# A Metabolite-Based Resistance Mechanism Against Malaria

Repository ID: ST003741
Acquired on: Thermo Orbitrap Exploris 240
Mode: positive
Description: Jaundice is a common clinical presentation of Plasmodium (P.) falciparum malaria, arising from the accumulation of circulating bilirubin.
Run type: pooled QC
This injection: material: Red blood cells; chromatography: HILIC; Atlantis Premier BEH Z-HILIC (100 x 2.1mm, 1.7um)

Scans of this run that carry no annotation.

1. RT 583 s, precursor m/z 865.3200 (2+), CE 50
199.3332|13  235.7427|12  261.0871|100  261.2832|13
262.0888|13  277.0620|46  278.0639|15  279.0570|12
499.1886|15  523.4496|14  718.5969|14  910.0760|13

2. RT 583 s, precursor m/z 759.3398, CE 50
205.9875|17  239.1055|39  283.0704|100  621.6148|19

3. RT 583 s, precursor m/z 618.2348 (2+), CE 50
155.0563|100  226.9770|85  261.0890|92  391.1151|91
419.2889|87

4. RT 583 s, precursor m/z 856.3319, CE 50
109.8555|33  228.4141|38  228.4394|38  239.1061|61
261.0883|100

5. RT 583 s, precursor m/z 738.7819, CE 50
157.1335|4  261.0877|100  262.0904|33  263.0848|13

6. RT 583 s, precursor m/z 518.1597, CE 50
72.3263|51  105.3933|55  176.7531|69  179.7832|55
277.0607|100  280.0649|86

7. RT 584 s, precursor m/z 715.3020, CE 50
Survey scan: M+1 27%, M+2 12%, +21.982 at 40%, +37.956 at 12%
88.0756|4  131.1178|11  152.0374|3  239.1059|100

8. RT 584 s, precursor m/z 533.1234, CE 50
264.9796|4  293.0099|5  295.0254|100  336.0519|5
533.1252|4

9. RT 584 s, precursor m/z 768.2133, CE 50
112.9580|37  178.8582|37  262.0070|100  292.0266|86
293.0289|83  364.0216|44  432.9087|41  448.1423|43
500.1064|72  530.1168|86

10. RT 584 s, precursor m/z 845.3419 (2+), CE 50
239.1063|100  261.0870|72  280.1468|10  499.1841|15

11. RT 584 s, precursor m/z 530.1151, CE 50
90.0957|74  134.8665|86  154.9853|74  157.1327|89
243.8272|80  262.0059|100

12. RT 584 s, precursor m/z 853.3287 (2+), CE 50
189.0592|12  192.5239|12  239.1057|100  240.1096|19
277.0592|34  443.8033|12  514.5417|13  780.0208|12
1154.2168|11

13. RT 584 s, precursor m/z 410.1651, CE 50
114.8561|34  193.0761|41  239.1068|100  267.8195|36
346.7781|36

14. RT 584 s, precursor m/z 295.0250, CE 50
52.2278|10  58.8050|11  59.5434|9  68.7297|8
74.4152|11  82.7130|9  264.9840|11  295.0258|100

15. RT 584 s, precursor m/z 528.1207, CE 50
84.9843|53  219.5814|49  228.4264|100  260.0103|58
391.2931|55

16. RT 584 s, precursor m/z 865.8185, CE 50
94.4612|22  141.2335|19  261.0883|100  277.0627|40
858.8607|19

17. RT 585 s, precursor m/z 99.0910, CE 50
41.7365|81  50.0344|74  62.9284|83  64.0596|88
65.7901|81  69.6631|89  72.7217|96  76.8104|100
87.5902|76

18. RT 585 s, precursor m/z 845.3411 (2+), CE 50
182.8307|21  239.1057|100  261.0874|74  392.1121|24

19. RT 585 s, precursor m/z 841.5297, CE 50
183.2322|95  212.2230|100  550.2247|95  573.1698|91

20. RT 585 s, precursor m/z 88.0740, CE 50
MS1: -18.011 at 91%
43.0179|43  44.0239|14  61.9367|13  70.0650|79
88.0755|100

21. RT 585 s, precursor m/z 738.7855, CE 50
157.1331|5  261.0877|100  262.0907|36  263.0843|14

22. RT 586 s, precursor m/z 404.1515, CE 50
78.5875|27  87.7353|26  94.5023|29  239.1063|100
281.9603|26

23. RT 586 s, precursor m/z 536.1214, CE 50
154.8262|5  276.8877|5  295.0263|7  296.0251|38
297.0223|65  298.0225|100  354.0766|5  536.1191|10

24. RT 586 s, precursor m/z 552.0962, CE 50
59.9382|100  62.0224|95  73.0178|87  262.2468|96
267.1219|88

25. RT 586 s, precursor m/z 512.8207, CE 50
62.5539|63  228.4211|100  253.3870|79  343.8995|82

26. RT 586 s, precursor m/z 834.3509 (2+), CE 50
215.2027|27  238.5618|27  239.1064|100  302.6457|27
361.2549|28  439.0362|29  737.6891|28  1414.2640|35

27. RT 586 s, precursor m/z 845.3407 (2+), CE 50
221.2315|38  239.1052|59  261.0880|100  329.9880|42
503.6000|46  607.9464|41  871.3512|40  1231.5004|40
1498.7603|40

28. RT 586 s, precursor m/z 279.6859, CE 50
58.0652|100  84.0810|53  205.9556|54  206.1526|81

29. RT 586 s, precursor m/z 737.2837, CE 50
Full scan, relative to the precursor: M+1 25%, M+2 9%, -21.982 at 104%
157.1335|4  261.0877|100

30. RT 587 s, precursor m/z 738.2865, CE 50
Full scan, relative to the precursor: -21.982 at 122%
157.1333|4  261.0878|100  262.0908|43
